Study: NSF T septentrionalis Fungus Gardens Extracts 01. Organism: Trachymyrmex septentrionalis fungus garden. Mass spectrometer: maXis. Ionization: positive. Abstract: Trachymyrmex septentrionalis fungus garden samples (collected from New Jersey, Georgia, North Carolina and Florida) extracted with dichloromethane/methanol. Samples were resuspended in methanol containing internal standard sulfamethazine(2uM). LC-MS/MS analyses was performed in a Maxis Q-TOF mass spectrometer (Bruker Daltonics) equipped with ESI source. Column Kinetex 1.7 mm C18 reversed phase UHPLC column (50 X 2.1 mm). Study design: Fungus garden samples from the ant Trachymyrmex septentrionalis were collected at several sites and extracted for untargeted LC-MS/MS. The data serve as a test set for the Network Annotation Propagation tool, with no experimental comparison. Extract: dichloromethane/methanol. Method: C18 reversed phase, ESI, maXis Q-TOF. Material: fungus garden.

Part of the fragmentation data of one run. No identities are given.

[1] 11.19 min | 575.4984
292.2309 [14]; 350.2565 [11]; 440.4237 [14]; 453.4111 [8]; 457.1873 [11]; 523.4822 [10]; 541.4482 [18]; 542.3747 [9]; 558.5580 [10]; 569.9686 [9]; 573.4862 [93]; 575.4990 [100]

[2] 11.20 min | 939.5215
217.1099 [16]; 242.1076 [14]; 251.1275 [12]; 315.2327 [10]; 353.2649 [13]; 355.0726 [13]; 389.2481 [13]; 411.2673 [10]; 454.1947 [13]; 485.4432 [10]; 502.2267 [11]; 519.3384 [11]; 567.2093 [11]; 568.2039 [12]; 585.2051 [18]; 617.2541 [17]; 629.2181 [14]; 643.2120 [16]; 661.2319 [100]; 662.2341 [32]; 663.2273 [13]; 864.5615 [11]; 869.7078 [11]; 919.5380 [12]; 921.6560 [10]; 923.5339 [10]; 937.5729 [30]; 939.5179 [39]

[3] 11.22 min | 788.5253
195.0026 [37]; 197.0061 [18]; 213.1661 [18]; 230.1185 [14]; 255.2065 [13]; 267.2051 [12]; 335.3491 [18]; 343.2654 [16]; 347.2224 [19]; 433.2340 [11]; 507.2602 [15]; 565.4553 [11]; 591.5372 [27]; 603.5331 [22]; 640.5226 [11]; 692.5715 [11]; 705.5059 [28]; 706.5164 [20]; 714.6529 [13]; 727.4703 [97]; 728.4841 [52]; 729.4834 [26]; 762.9535 [13]; 766.5751 [16]; 785.5558 [18]; 786.0526 [12]; 786.8089 [13]; 788.5175 [100]

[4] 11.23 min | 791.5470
196.0962 [12]; 227.0867 [12]; 319.0845 [12]; 353.3068 [14]; 391.7443 [11]; 414.2073 [18]; 441.2356 [14]; 447.2889 [13]; 467.2252 [12]; 506.2732 [22]; 537.3582 [13]; 563.5071 [11]; 580.3656 [15]; 603.5319 [100]; 604.5326 [47]; 618.5495 [22]; 631.5638 [29]; 653.5484 [25]; 705.5059 [20]; 706.4921 [27]; 707.4940 [15]; 727.4828 [17]; 743.7078 [12]; 751.5103 [13]; 788.5170 [62]; 789.5227 [37]; 789.5801 [24]; 789.7148 [14]

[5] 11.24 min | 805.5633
198.9766 [76]; 207.0040 [36]; 213.1069 [56]; 343.1924 [35]; 354.2624 [33]; 383.3156 [36]; 441.3618 [32]; 491.3252 [48]; 521.3398 [35]; 577.5080 [47]; 579.5035 [41]; 606.2366 [38]; 617.5403 [52]; 618.5484 [40]; 624.7391 [36]; 636.2719 [38]; 637.2885 [35]; 647.5151 [35]; 666.4352 [36]; 705.4985 [72]; 746.3937 [35]; 748.4849 [32]; 771.5967 [35]; 801.5975 [39]; 801.6573 [43]; 802.6364 [44]; 803.5478 [62]; 803.6115 [100]

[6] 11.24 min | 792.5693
198.9740 [40]; 255.1051 [16]; 325.2697 [27]; 342.0184 [17]; 353.2995 [58]; 367.1511 [17]; 433.2988 [22]; 461.1663 [18]; 511.3564 [17]; 579.3593 [18]; 603.5366 [100]; 604.5328 [74]; 618.5599 [23]; 619.4381 [16]; 631.5568 [16]; 635.5125 [28]; 653.5464 [31]; 678.4752 [25]; 705.4818 [22]; 706.5105 [37]; 727.4758 [50]; 728.4959 [27]; 729.4725 [19]; 751.5262 [30]; 788.5179 [28]; 789.5241 [62]; 789.6158 [16]; 790.5289 [38]

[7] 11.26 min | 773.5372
186.0175 [18]; 195.0052 [48]; 208.1924 [14]; 227.0227 [15]; 237.1802 [20]; 250.1098 [15]; 261.2607 [39]; 266.9962 [22]; 268.1433 [13]; 322.3092 [16]; 341.2987 [17]; 353.2996 [14]; 355.0619 [38]; 474.3135 [20]; 512.2286 [15]; 551.4127 [19]; 578.5300 [19]; 603.5433 [24]; 604.5391 [18]; 631.5615 [100]; 632.5591 [47]; 633.5714 [29]; 706.5010 [14]; 729.4813 [15]; 769.5116 [21]; 769.5889 [20]; 770.5383 [58]; 770.6717 [15]

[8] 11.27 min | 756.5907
184.0718 [20]; 192.0021 [16]; 195.0048 [100]; 196.0062 [16]; 196.0998 [22]; 200.1535 [15]; 201.1701 [14]; 208.0963 [16]; 245.1317 [14]; 248.1310 [42]; 255.1564 [14]; 300.1650 [13]; 371.2958 [17]; 487.4612 [14]; 504.3015 [15]; 520.3840 [21]; 563.5015 [23]; 564.5049 [19]; 565.5268 [17]; 574.4939 [17]; 581.3633 [16]; 589.5121 [15]; 617.5443 [39]; 724.5592 [70]; 725.5582 [25]; 726.5638 [27]; 753.4072 [17]; 753.6013 [35]

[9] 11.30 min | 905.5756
169.1001 [5]; 183.1151 [6]; 205.1681 [6]; 435.3082 [6]; 563.4928 [6]; 569.2285 [7]; 589.2277 [5]; 593.2838 [11]; 609.2358 [12]; 623.2745 [11]; 627.2412 [16]; 628.2499 [5]; 629.2581 [9]; 631.2078 [7]; 680.4949 [5]; 685.4274 [5]; 815.5721 [6]; 825.5242 [7]; 830.5856 [6]; 845.5548 [12]; 888.5717 [8]; 890.7129 [7]; 901.6362 [8]; 902.5543 [7]; 902.7055 [6]; 903.5500 [7]; 903.6143 [14]; 905.5784 [100]

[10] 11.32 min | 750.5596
201.1638 [7]; 207.0593 [8]; 245.2183 [7]; 272.9965 [8]; 459.2466 [9]; 551.3437 [13]; 553.3419 [8]; 563.5120 [17]; 565.4507 [7]; 576.4990 [7]; 579.3571 [42]; 580.3588 [9]; 589.5226 [15]; 590.5660 [8]; 612.5127 [13]; 664.4652 [9]; 681.4647 [8]; 692.5033 [13]; 705.4949 [100]; 706.5076 [30]; 707.5045 [18]; 711.3756 [7]; 734.5371 [9]; 735.5264 [11]; 747.5767 [11]; 747.6065 [12]; 748.4908 [24]; 748.6149 [8]

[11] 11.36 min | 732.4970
195.0029 [25]; 251.0454 [11]; 459.2666 [10]; 495.2543 [11]; 495.2898 [8]; 550.4875 [9]; 551.3347 [42]; 589.5179 [24]; 595.5074 [9]; 607.3841 [27]; 608.3839 [10]; 647.4241 [11]; 648.4299 [14]; 664.4569 [11]; 665.3047 [9]; 686.4759 [10]; 687.4363 [9]; 688.4393 [12]; 691.9103 [9]; 693.4267 [9]; 719.5209 [9]; 722.3902 [12]; 728.4924 [100]; 728.5603 [10]; 729.4889 [78]; 729.5717 [15]; 729.6912 [9]; 730.4919 [42]

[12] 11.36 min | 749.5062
197.0759 [16]; 280.2364 [17]; 283.2745 [14]; 318.1836 [14]; 475.4394 [13]; 495.2617 [69]; 496.2995 [13]; 551.3314 [100]; 552.3260 [42]; 552.7833 [11]; 553.3335 [11]; 576.5025 [25]; 604.5464 [36]; 605.5347 [25]; 606.5366 [10]; 607.3904 [80]; 608.4036 [32]; 625.5582 [12]; 633.4207 [11]; 663.3064 [10]; 663.4583 [19]; 664.4423 [10]; 685.4237 [12]; 686.4568 [13]; 705.5078 [32]; 709.4772 [11]; 733.6151 [20]; 735.9173 [24]

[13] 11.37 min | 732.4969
195.0051 [10]; 198.0776 [6]; 248.2407 [6]; 251.2295 [5]; 487.2335 [5]; 495.2597 [13]; 550.0837 [6]; 551.3268 [15]; 567.5094 [6]; 589.5425 [12]; 590.5250 [8]; 591.5110 [5]; 607.3858 [10]; 608.3881 [7]; 609.3881 [7]; 663.5444 [5]; 671.5991 [6]; 686.4417 [10]; 687.4393 [19]; 688.4434 [17]; 691.4040 [8]; 705.3517 [5]; 720.3766 [5]; 728.2825 [6]; 728.4865 [100]; 728.5854 [6]; 729.4905 [86]; 730.4821 [33]

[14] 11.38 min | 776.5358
197.1322 [15]; 199.0529 [16]; 357.0825 [15]; 359.0333 [15]; 370.2303 [13]; 372.1288 [14]; 493.3194 [15]; 495.2642 [62]; 496.2708 [18]; 505.3460 [16]; 551.3270 [100]; 552.3357 [56]; 553.3289 [20]; 554.3167 [15]; 579.3541 [21]; 589.5232 [15]; 607.3935 [96]; 608.3909 [64]; 609.4025 [38]; 631.4564 [15]; 639.5228 [18]; 663.4518 [63]; 664.4475 [29]; 693.9924 [28]; 705.5128 [18]; 757.3534 [15]; 759.3200 [14]; 774.6271 [21]

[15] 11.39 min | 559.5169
303.1584 [2]; 313.1880 [2]; 457.2961 [3]; 491.4338 [3]; 512.5303 [2]; 515.2440 [3]; 515.3212 [3]; 559.5203 [100]

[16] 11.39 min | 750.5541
257.1179 [17]; 308.2975 [13]; 420.2829 [14]; 442.2294 [14]; 453.2261 [37]; 454.2170 [12]; 463.2246 [15]; 477.3838 [21]; 492.3820 [13]; 495.2612 [47]; 551.3284 [93]; 552.3221 [31]; 579.3625 [29]; 591.5405 [18]; 596.5239 [12]; 607.3882 [19]; 608.3911 [31]; 633.3984 [12]; 663.4541 [13]; 685.4395 [29]; 686.4308 [15]; 690.5382 [15]; 705.2916 [14]; 705.5067 [69]; 706.4956 [100]; 748.5104 [17]; 748.6093 [19]; 750.5449 [13]

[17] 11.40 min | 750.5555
206.1271 [10]; 239.2360 [10]; 437.3495 [8]; 455.2148 [12]; 459.2854 [10]; 495.2663 [21]; 510.1814 [8]; 551.3232 [15]; 551.3715 [10]; 563.5312 [12]; 579.3578 [50]; 580.3637 [15]; 597.3983 [9]; 603.5427 [8]; 606.5515 [14]; 607.3851 [15]; 608.3876 [19]; 619.3789 [12]; 652.4831 [9]; 663.4576 [10]; 685.4296 [28]; 693.0145 [12]; 704.5181 [9]; 705.4972 [100]; 706.5004 [35]; 707.5106 [28]; 732.6501 [10]; 746.6738 [8]

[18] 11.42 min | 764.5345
327.0792 [4]; 337.2790 [2]; 358.1798 [2]; 387.2451 [2]; 393.3529 [2]; 424.3720 [2]; 441.2401 [2]; 453.2176 [12]; 454.2217 [3]; 575.5009 [2]; 579.3582 [51]; 580.3664 [14]; 581.3598 [4]; 591.5447 [2]; 603.5361 [13]; 604.5400 [4]; 625.5177 [12]; 626.5204 [9]; 632.4046 [2]; 705.5009 [100]; 706.4993 [47]; 706.6703 [2]; 707.5109 [10]; 723.4865 [5]; 724.5068 [2]; 727.4853 [12]; 761.6095 [2]; 762.4974 [13]

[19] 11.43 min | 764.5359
184.0818 [2]; 198.9760 [2]; 206.0263 [2]; 327.0929 [2]; 377.1935 [3]; 435.1835 [3]; 453.2264 [10]; 454.2206 [3]; 575.5036 [3]; 576.5009 [2]; 579.3597 [50]; 580.3616 [23]; 581.3738 [5]; 603.5323 [12]; 604.5363 [6]; 625.5150 [11]; 626.5128 [2]; 626.5459 [2]; 627.5325 [3]; 648.3036 [2]; 705.4999 [100]; 706.5015 [50]; 707.5116 [10]; 723.5028 [4]; 724.5001 [3]; 727.4796 [14]; 762.4965 [10]; 762.6326 [4]

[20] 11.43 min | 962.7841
239.1078 [3]; 256.2594 [3]; 258.1465 [4]; 309.2800 [49]; 310.2845 [17]; 311.2956 [100]; 312.3013 [17]; 353.3042 [5]; 355.3208 [6]; 358.2317 [5]; 397.3263 [3]; 419.1851 [3]; 421.2655 [3]; 431.2637 [3]; 462.2030 [4]; 499.3348 [4]; 501.3224 [3]; 579.4423 [4]; 693.3503 [3]; 797.5291 [3]; 843.6481 [5]; 923.5137 [4]; 924.5120 [4]; 959.6483 [11]; 960.1105 [4]; 960.6851 [4]; 960.7233 [5]; 962.7835 [6]

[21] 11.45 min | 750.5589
171.1225 [16]; 329.2165 [12]; 353.3065 [13]; 373.2545 [12]; 378.4077 [13]; 429.2812 [11]; 441.3104 [14]; 453.2140 [26]; 465.4013 [13]; 519.3809 [13]; 551.3190 [13]; 563.4925 [22]; 565.4863 [11]; 577.5002 [14]; 579.3558 [75]; 580.3637 [23]; 581.3736 [12]; 589.5159 [12]; 590.5256 [12]; 611.5082 [18]; 613.5680 [12]; 705.4949 [100]; 706.5012 [93]; 707.5047 [28]; 709.4827 [13]; 710.4525 [12]; 747.6343 [12]; 750.5535 [12]

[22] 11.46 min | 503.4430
229.1082 [7]; 251.0189 [5]; 254.0900 [8]; 321.2647 [9]; 443.2870 [6]; 458.4763 [6]; 471.4252 [8]; 501.3889 [8]; 503.4425 [100]

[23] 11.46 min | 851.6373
190.1213 [7]; 192.1315 [9]; 223.0656 [9]; 309.1883 [6]; 355.0759 [13]; 359.0196 [6]; 365.2852 [7]; 379.3079 [8]; 429.0889 [7]; 499.3735 [6]; 525.2933 [9]; 552.4776 [7]; 692.5079 [9]; 705.4919 [16]; 706.3663 [6]; 706.5048 [9]; 707.5099 [8]; 727.4847 [37]; 728.4833 [25]; 729.4807 [10]; 789.5204 [8]; 807.4312 [9]; 807.9929 [34]; 817.6211 [7]; 818.4278 [7]; 847.6346 [8]; 849.7339 [6]; 851.6351 [100]

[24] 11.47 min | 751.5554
280.0933 [6]; 323.2850 [6]; 325.2721 [5]; 363.0503 [7]; 453.2259 [7]; 454.2242 [9]; 457.2366 [7]; 504.0912 [6]; 507.2762 [5]; 563.5051 [7]; 564.5056 [5]; 577.5154 [6]; 579.3571 [44]; 580.3575 [26]; 589.5335 [5]; 611.4980 [14]; 611.5449 [8]; 629.5175 [7]; 659.4948 [8]; 661.4573 [6]; 690.5393 [7]; 703.5143 [6]; 705.4969 [100]; 706.5073 [39]; 708.5132 [8]; 748.4716 [7]; 748.5168 [18]; 748.6092 [8]

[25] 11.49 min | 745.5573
182.1570 [5]; 187.1472 [6]; 195.0063 [40]; 247.2395 [5]; 265.2577 [7]; 292.1351 [6]; 308.2946 [6]; 462.3277 [7]; 463.3067 [6]; 493.3266 [5]; 549.4874 [31]; 551.5054 [8]; 571.4736 [14]; 578.5334 [5]; 579.5305 [9]; 599.5184 [6]; 601.5118 [7]; 603.5363 [100]; 604.5468 [29]; 615.3922 [5]; 659.4677 [7]; 698.4883 [6]; 721.9675 [5]; 741.4996 [20]; 742.5037 [35]; 743.2436 [5]; 743.5013 [28]; 743.6166 [6]

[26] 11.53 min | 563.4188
281.2841 [5]; 282.2784 [5]; 359.1038 [6]; 363.7008 [2]; 393.2253 [8]; 495.4077 [7]; 502.1310 [4]; 505.4562 [100]; 505.5701 [6]; 506.4630 [52]; 507.4591 [15]; 516.6014 [7]; 560.4096 [4]; 561.3253 [17]; 561.4526 [30]; 561.5268 [11]

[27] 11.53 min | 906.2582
169.9951 [14]; 222.0832 [14]; 225.0406 [36]; 227.0431 [22]; 239.0938 [39]; 240.0975 [17]; 298.1455 [16]; 299.0617 [21]; 355.0688 [100]; 356.0657 [19]; 357.0661 [41]; 359.0365 [39]; 360.0294 [20]; 361.0255 [20]; 397.2684 [13]; 415.0352 [14]; 416.0474 [23]; 417.0375 [14]; 419.0130 [19]; 429.0905 [48]; 430.0945 [41]; 431.0884 [48]; 475.0025 [22]; 593.2417 [20]; 607.2614 [18]; 625.2538 [22]; 848.8644 [30]; 904.7008 [18]

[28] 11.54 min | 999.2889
221.0863 [5]; 225.0411 [6]; 226.0449 [4]; 239.0920 [5]; 281.0517 [12]; 285.0073 [7]; 297.0899 [5]; 299.0621 [25]; 300.0605 [11]; 301.0628 [7]; 341.0207 [8]; 342.0323 [4]; 355.0702 [100]; 356.0719 [31]; 357.0695 [33]; 359.0294 [27]; 360.0274 [7]; 361.0263 [11]; 371.1021 [31]; 372.1031 [8]; 373.0930 [6]; 429.0901 [32]; 430.0899 [13]; 431.0886 [4]; 432.0877 [7]; 445.1212 [16]; 447.1187 [4]; 503.1109 [7]

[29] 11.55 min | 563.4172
167.9966 [13]; 179.1100 [7]; 247.0981 [11]; 310.3228 [15]; 315.0919 [4]; 415.4267 [10]; 420.4128 [12]; 505.4616 [100]; 506.3758 [10]; 506.4576 [13]; 507.3204 [4]; 515.3173 [7]; 545.5001 [8]; 559.3978 [8]; 560.1608 [5]; 560.5312 [14]; 560.5688 [7]; 561.3096 [11]; 561.3799 [9]; 561.4516 [48]

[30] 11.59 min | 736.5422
250.1053 [10]; 270.2745 [9]; 326.2756 [11]; 414.2367 [9]; 427.2273 [10]; 453.2260 [14]; 459.2421 [13]; 468.2324 [10]; 549.4876 [13]; 550.5125 [11]; 563.5119 [9]; 577.5182 [42]; 579.3619 [22]; 580.3607 [12]; 592.3542 [9]; 593.3875 [31]; 593.4682 [9]; 594.3782 [23]; 599.5028 [43]; 697.4767 [30]; 717.4896 [13]; 719.5142 [100]; 720.5212 [24]; 721.5208 [25]; 733.6097 [20]; 734.4693 [14]; 734.6071 [9]; 734.7406 [10]

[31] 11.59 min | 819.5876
199.1578 [36]; 253.2528 [41]; 291.1933 [29]; 295.0787 [59]; 324.1322 [41]; 327.2918 [33]; 351.1424 [39]; 379.0035 [38]; 483.2819 [30]; 506.2599 [30]; 523.2495 [41]; 527.5089 [34]; 537.2618 [34]; 566.3761 [31]; 579.3563 [39]; 580.3820 [41]; 612.4000 [34]; 705.4922 [100]; 706.5131 [52]; 718.3821 [31]; 754.4631 [30]; 762.5072 [59]; 763.5906 [28]; 816.6351 [34]; 817.4002 [44]; 817.5292 [42]; 817.5632 [52]; 817.6588 [41]

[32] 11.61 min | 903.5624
201.1418 [15]; 225.0414 [52]; 239.0949 [17]; 295.1001 [24]; 299.0603 [43]; 338.0576 [14]; 341.0138 [32]; 343.0162 [24]; 355.0710 [56]; 356.0657 [26]; 359.0328 [44]; 360.0309 [18]; 415.0443 [14]; 429.0862 [57]; 430.0831 [19]; 545.2135 [15]; 566.2549 [17]; 591.2646 [62]; 609.2555 [15]; 635.3065 [17]; 863.6482 [14]; 885.5549 [100]; 886.5573 [43]; 887.5612 [31]; 888.5576 [17]; 900.6407 [16]; 901.5379 [18]; 903.5707 [76]

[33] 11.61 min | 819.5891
175.1453 [47]; 198.9690 [44]; 229.1060 [27]; 263.2462 [25]; 280.1545 [26]; 295.0824 [32]; 308.1542 [31]; 328.1786 [26]; 393.2946 [29]; 457.2578 [27]; 477.2442 [29]; 503.2825 [31]; 563.4999 [28]; 576.3935 [31]; 577.5192 [59]; 579.3583 [59]; 645.5154 [26]; 705.5131 [100]; 706.4280 [34]; 706.4993 [63]; 758.0626 [42]; 762.5042 [55]; 778.5403 [27]; 780.5676 [31]; 787.5670 [28]; 787.9710 [27]; 816.5586 [53]; 817.6164 [59]

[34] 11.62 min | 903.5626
198.0926 [19]; 239.0923 [37]; 281.0519 [16]; 285.0123 [15]; 295.1030 [12]; 299.0715 [16]; 337.0921 [13]; 341.0187 [31]; 355.0727 [58]; 359.0272 [26]; 415.0286 [18]; 429.0898 [39]; 430.0940 [29]; 503.1149 [13]; 515.2467 [17]; 520.2478 [14]; 593.2631 [15]; 607.2861 [21]; 609.2680 [19]; 883.5280 [13]; 885.5451 [82]; 886.5508 [50]; 887.5562 [36]; 900.5424 [13]; 900.6881 [15]; 901.5449 [44]; 901.6894 [17]; 903.5685 [100]

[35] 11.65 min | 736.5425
247.1288 [5]; 265.2563 [8]; 327.0788 [8]; 453.2288 [5]; 459.2507 [9]; 497.4020 [5]; 503.3168 [5]; 546.4713 [6]; 549.4908 [7]; 575.4986 [8]; 577.5197 [21]; 578.5109 [8]; 579.3712 [18]; 580.3552 [7]; 592.5280 [6]; 593.3773 [49]; 594.3803 [13]; 595.4826 [4]; 599.4993 [26]; 639.5231 [6]; 682.4687 [5]; 697.4714 [16]; 717.4954 [6]; 719.5181 [100]; 720.5246 [46]; 721.5176 [6]; 733.5750 [5]; 734.4529 [6]

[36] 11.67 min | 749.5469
173.1307 [6]; 197.0785 [7]; 232.2214 [6]; 257.1111 [6]; 326.1146 [5]; 383.2684 [7]; 477.2367 [9]; 485.2137 [5]; 489.2916 [5]; 492.4279 [6]; 501.3208 [5]; 563.5083 [9]; 579.7367 [5]; 580.3488 [5]; 580.3855 [5]; 581.3931 [4]; 605.5500 [7]; 615.4985 [11]; 616.4850 [7]; 705.5035 [20]; 706.5373 [9]; 733.4635 [5]; 745.5771 [6]; 746.4673 [5]; 746.6014 [5]; 747.4794 [6]; 747.6089 [5]; 749.5542 [100]

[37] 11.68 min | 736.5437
197.1406 [4]; 198.9726 [4]; 260.1770 [4]; 287.2749 [4]; 328.0856 [5]; 422.4038 [5]; 451.3138 [5]; 453.2175 [17]; 454.2274 [7]; 460.2616 [5]; 467.2299 [5]; 549.4833 [11]; 567.3505 [4]; 577.5143 [11]; 579.3663 [23]; 580.3657 [12]; 593.3774 [45]; 594.3798 [8]; 595.3911 [5]; 597.4779 [5]; 599.4975 [8]; 697.4889 [9]; 719.5166 [100]; 719.6022 [4]; 720.5210 [26]; 721.5211 [30]; 733.4597 [4]; 734.9883 [4]

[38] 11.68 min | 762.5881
183.0947 [7]; 287.1149 [8]; 307.1073 [8]; 430.3349 [7]; 453.2225 [9]; 454.2173 [9]; 536.3469 [8]; 575.5016 [11]; 579.3566 [93]; 580.3546 [12]; 581.3723 [23]; 593.3727 [11]; 599.5165 [9]; 603.5353 [16]; 604.5481 [9]; 606.4711 [12]; 606.5173 [10]; 607.4645 [8]; 625.5076 [25]; 644.4868 [9]; 650.4625 [13]; 705.4992 [100]; 706.5157 [36]; 707.5259 [11]; 719.5145 [19]; 760.5436 [8]; 760.5752 [9]; 762.5920 [70]

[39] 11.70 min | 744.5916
169.1017 [5]; 195.0048 [17]; 197.0815 [58]; 198.0888 [6]; 202.0959 [5]; 219.0993 [11]; 221.1177 [5]; 222.1244 [5]; 223.0962 [6]; 237.1130 [9]; 241.1901 [4]; 243.2156 [5]; 244.1138 [5]; 265.2524 [5]; 293.1795 [4]; 313.2641 [5]; 316.2981 [5]; 341.3128 [5]; 549.4849 [13]; 572.4747 [4]; 577.5079 [5]; 579.5225 [5]; 600.5108 [5]; 603.5303 [35]; 604.5377 [13]; 605.5557 [7]; 741.4964 [100]; 742.5045 [80]

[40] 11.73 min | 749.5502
198.9890 [2]; 231.2157 [2]; 243.2194 [3]; 265.2566 [2]; 305.0919 [2]; 328.2814 [2]; 333.1060 [2]; 339.3203 [2]; 362.3362 [3]; 479.3495 [2]; 491.2603 [2]; 511.2334 [2]; 528.3961 [2]; 575.5062 [3]; 579.3640 [4]; 580.3613 [2]; 604.5297 [2]; 611.4870 [3]; 616.6109 [2]; 633.4762 [2]; 683.5221 [2]; 705.4970 [2]; 706.5330 [2]; 733.5740 [2]; 745.6699 [2]; 746.6671 [2]; 747.5984 [3]; 749.5484 [100]

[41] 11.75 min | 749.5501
183.1124 [5]; 194.9949 [3]; 197.0826 [6]; 206.0568 [3]; 217.1581 [3]; 222.1227 [4]; 237.1962 [3]; 251.1277 [4]; 252.1201 [4]; 257.0812 [3]; 408.3158 [5]; 427.2210 [4]; 447.3647 [3]; 464.3479 [3]; 574.4902 [3]; 580.3557 [3]; 589.5236 [4]; 604.5454 [6]; 605.5432 [5]; 705.4919 [4]; 706.5356 [4]; 709.5031 [4]; 719.5497 [4]; 746.7465 [4]; 747.4825 [7]; 747.5651 [6]; 747.6077 [4]; 749.5454 [100]

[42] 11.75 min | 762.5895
184.0761 [20]; 272.1311 [13]; 327.0780 [16]; 328.0807 [11]; 362.1894 [15]; 367.2044 [13]; 453.2215 [48]; 459.2479 [18]; 487.3357 [12]; 492.3220 [22]; 495.3001 [11]; 539.3420 [13]; 579.3536 [46]; 580.3707 [18]; 603.5324 [37]; 604.4546 [11]; 625.5190 [34]; 650.4642 [35]; 651.4711 [25]; 682.0009 [15]; 697.5306 [13]; 705.5002 [100]; 706.5047 [21]; 719.5201 [24]; 723.4925 [12]; 759.5122 [12]; 760.5699 [13]; 762.5898 [95]

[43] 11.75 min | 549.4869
203.0192 [4]; 227.1415 [6]; 251.1422 [7]; 259.2453 [9]; 269.1713 [6]; 331.1940 [8]; 347.2353 [4]; 476.4171 [7]; 490.4418 [7]; 514.4264 [10]; 545.9847 [5]; 546.8748 [4]; 547.3820 [9]; 547.5071 [10]; 549.4846 [100]

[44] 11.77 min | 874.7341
232.0985 [3]; 307.2639 [13]; 309.2787 [100]; 310.2828 [31]; 311.2934 [75]; 312.2979 [17]; 313.2997 [4]; 317.2049 [3]; 335.2943 [4]; 354.3029 [4]; 436.2774 [4]; 536.3878 [3]; 579.3488 [3]; 589.4412 [4]; 592.2942 [3]; 593.2721 [3]; 619.4603 [4]; 676.6055 [3]; 742.5016 [4]; 750.5608 [4]; 805.6077 [4]; 817.7423 [3]; 819.4871 [5]; 820.5249 [3]; 856.2463 [4]; 857.6726 [4]; 870.5790 [3]; 874.7241 [10]

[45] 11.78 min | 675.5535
167.9921 [1]; 220.0729 [1]; 265.2543 [1]; 353.2458 [1]; 365.1381 [1]; 378.3070 [1]; 397.1508 [1]; 397.3416 [1]; 398.3219 [1]; 415.3344 [1]; 419.2841 [1]; 441.4423 [1]; 493.3986 [1]; 505.3580 [1]; 507.2944 [1]; 548.4667 [1]; 605.5720 [1]; 633.9960 [1]; 638.2616 [1]; 664.6155 [1]; 669.4517 [1]; 672.5508 [1]; 672.9655 [1]; 673.4420 [1]; 673.5200 [1]; 673.5928 [1]; 673.6517 [1]; 675.5533 [100]

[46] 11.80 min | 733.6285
195.0076 [3]; 430.9526 [4]; 451.2906 [3]; 453.2215 [8]; 468.2424 [3]; 477.3367 [4]; 579.3611 [25]; 580.3537 [5]; 582.8723 [3]; 583.5208 [3]; 589.5435 [3]; 593.3761 [36]; 594.3768 [8]; 617.5653 [3]; 676.5809 [37]; 677.5862 [8]; 697.5306 [21]; 698.5261 [10]; 699.5328 [8]; 719.5169 [100]; 720.5184 [30]; 720.5707 [6]; 729.4614 [4]; 730.4695 [5]; 730.5078 [4]; 730.7286 [3]; 731.6094 [10]; 733.6304 [79]

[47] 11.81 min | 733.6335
184.0765 [4]; 238.1834 [2]; 242.0524 [3]; 251.0483 [2]; 253.2018 [3]; 281.9756 [2]; 442.2361 [3]; 453.2209 [9]; 454.2228 [5]; 467.2280 [10]; 579.3625 [12]; 580.3699 [5]; 593.3784 [21]; 594.3741 [16]; 608.3939 [2]; 631.4130 [2]; 663.5842 [2]; 676.5837 [14]; 677.5828 [6]; 682.4532 [2]; 697.5421 [6]; 698.5305 [6]; 719.5142 [100]; 720.5191 [29]; 730.4822 [3]; 731.4960 [2]; 731.6098 [5]; 733.6315 [47]

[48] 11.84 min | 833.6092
198.9763 [19]; 217.0630 [16]; 217.1801 [14]; 235.1063 [17]; 243.0431 [13]; 285.1003 [29]; 299.0573 [15]; 303.1268 [15]; 357.2032 [15]; 501.3376 [16]; 561.5634 [17]; 603.5353 [23]; 705.4951 [13]; 719.5168 [41]; 721.4893 [21]; 762.5103 [17]; 763.5062 [38]; 763.6610 [13]; 776.6167 [17]; 776.6921 [18]; 779.4980 [24]; 793.5109 [14]; 797.6317 [23]; 798.6299 [41]; 831.6377 [78]; 831.7123 [24]; 831.8512 [15]; 833.6139 [100]

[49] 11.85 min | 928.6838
177.1656 [5]; 199.1506 [5]; 209.1646 [5]; 255.1104 [4]; 281.0389 [6]; 319.0493 [10]; 345.0056 [4]; 355.0873 [7]; 362.1568 [6]; 381.1705 [7]; 437.3384 [5]; 470.1469 [5]; 539.2338 [6]; 647.2606 [6]; 649.2518 [6]; 657.2597 [4]; 683.2698 [15]; 684.2863 [10]; 700.0035 [5]; 744.9574 [4]; 763.5150 [6]; 925.5400 [23]; 925.7665 [9]; 926.5499 [16]; 926.6672 [8]; 926.7045 [5]; 926.8234 [4]; 928.6869 [100]

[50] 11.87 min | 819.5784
175.1485 [32]; 252.2613 [37]; 313.2097 [32]; 321.2853 [28]; 338.1170 [31]; 411.2698 [32]; 438.7894 [30]; 453.2098 [27]; 460.4163 [30]; 465.4311 [28]; 527.1987 [28]; 545.0396 [47]; 559.4021 [27]; 579.3744 [29]; 625.5300 [27]; 650.5582 [27]; 651.6379 [35]; 652.5114 [37]; 705.5023 [49]; 706.5080 [57]; 762.5033 [100]; 763.5001 [33]; 765.4647 [39]; 781.4760 [26]; 816.5556 [47]; 816.6078 [45]; 817.4196 [26]; 817.6638 [73]

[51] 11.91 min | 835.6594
277.0812 [7]; 283.0827 [8]; 309.2810 [6]; 310.2786 [7]; 311.2865 [15]; 312.2968 [28]; 381.2809 [8]; 405.1759 [7]; 409.3863 [8]; 454.2518 [6]; 541.1643 [7]; 558.3593 [6]; 580.3864 [8]; 590.3722 [8]; 593.3648 [10]; 678.4459 [7]; 719.5154 [9]; 720.5154 [11]; 766.4636 [7]; 766.5197 [8]; 773.5820 [7]; 779.4946 [13]; 831.5836 [12]; 832.6641 [10]; 832.7307 [11]; 833.5178 [12]; 833.6089 [22]; 835.6589 [100]
